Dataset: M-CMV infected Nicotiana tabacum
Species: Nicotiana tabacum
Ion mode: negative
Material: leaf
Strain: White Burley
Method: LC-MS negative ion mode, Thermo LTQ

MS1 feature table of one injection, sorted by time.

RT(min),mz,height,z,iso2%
1.30,337.1,6.5e2,-,-
1.32,170.0,1.8e3,-,-
1.32,188.0,1.5e3,-,-
1.32,353.2,1.1e3,-,-
1.32,462.3,8.7e2,-,-
1.33,260.9,1.2e3,-,-
1.33,344.2,8.1e2,-,-
1.33,391.2,7.9e2,-,-
1.33,206.3,6.8e2,-,-
1.33,247.9,6.5e2,-,-
1.34,361.2,5.0e3,1,-
1.34,500.2,4.2e3,1,-
1.35,311.2,2.1e3,1,-
1.35,457.3,9.2e2,-,-
1.35,385.2,6.4e2,-,-
1.36,291.2,1.6e3,-,-
1.36,160.2,1.4e3,-,-
1.36,292.4,8.1e2,-,-
1.37,284.2,2.4e3,-,-
1.37,559.1,2.2e3,1,-
1.37,548.3,1.3e3,-,-
1.37,433.3,9.8e2,1,-
1.37,299.2,9.6e2,-,-
1.37,234.1,8.7e2,-,-
1.37,360.1,8.2e2,-,-
1.37,403.6,7.6e2,-,-
1.37,356.8,6.4e2,-,-
1.37,286.0,5.3e3,-,-
1.37,399.4,4.8e3,-,-
1.37,289.0,4.6e3,-,-
1.37,327.0,2.9e3,-,-
1.37,400.3,2.1e3,1,17
1.37,285.1,1.9e3,-,-
1.37,303.2,1.9e3,-,-
1.37,290.1,1.6e3,-,-
1.37,509.2,1.5e3,1,23
1.37,533.3,8.4e2,-,-
1.37,405.1,6.8e2,-,-
1.37,419.1,6.7e2,-,-
1.37,476.6,6.4e2,-,-
1.38,205.1,2.7e3,-,-
1.38,294.2,2.4e3,-,-
1.38,549.1,1.7e3,1,-
1.38,323.2,1.6e3,-,-
1.38,194.1,1.5e3,-,-
1.38,366.3,1.0e3,-,-
1.38,265.1,6.4e2,-,-
1.39,294.8,4.4e3,1,-
1.39,194.9,4.4e3,-,-
1.39,250.8,3.5e3,1,-
1.39,267.0,2.8e3,-,-
1.39,249.0,1.8e3,-,-
1.39,304.1,1.7e3,-,-
1.39,309.1,1.6e3,-,-
1.39,264.3,1.2e3,-,-
1.39,235.0,1.1e3,-,-
1.39,423.3,9.6e2,-,-
1.39,381.3,8.0e2,-,-
1.39,513.3,6.9e2,-,-
1.40,344.0,4.1e3,-,-
1.40,192.1,2.6e3,-,-
1.40,188.1,1.3e3,-,-
1.40,324.2,9.8e2,-,-
1.40,320.1,7.5e2,-,-
1.40,419.4,7.3e2,-,-
1.41,226.2,9.1e2,-,-
1.41,248.0,6.8e2,-,-
1.41,273.1,6.4e2,-,-
1.41,341.2,3.7e3,-,-
1.41,278.6,1.4e3,-,-
1.41,223.6,9.4e2,-,-
1.41,359.1,8.0e2,-,-
1.42,192.8,4.3e3,-,-
1.42,727.3,9.0e2,1,-
1.43,281.0,3.5e3,-,-
1.43,236.2,2.0e3,-,-
1.43,437.1,1.3e3,-,-
1.43,317.7,1.2e3,-,-
1.43,325.2,8.7e2,-,-
1.43,337.0,7.2e2,-,-
1.43,302.1,7.0e2,-,-
1.44,280.1,1.2e3,-,-
1.44,277.1,8.2e2,-,-
1.45,421.2,3.7e3,1,-
1.45,293.1,2.7e3,-,-
1.45,210.1,1.8e3,-,-
1.45,382.2,1.7e3,1,-
1.45,140.0,1.1e3,-,-
1.45,285.2,2.4e3,-,-
1.45,460.1,1.7e3,-,-
1.45,386.1,7.8e2,-,-
1.46,445.1,7.1e2,-,-
1.47,619.3,6.3e2,-,-
1.48,297.1,2.4e3,1,-
1.48,301.2,2.2e3,-,-
1.48,351.2,6.4e2,-,-
1.49,250.1,2.2e3,-,-
1.49,206.2,1.6e3,-,-
1.49,176.0,1.4e3,-,-
1.49,576.3,1.3e3,-,-
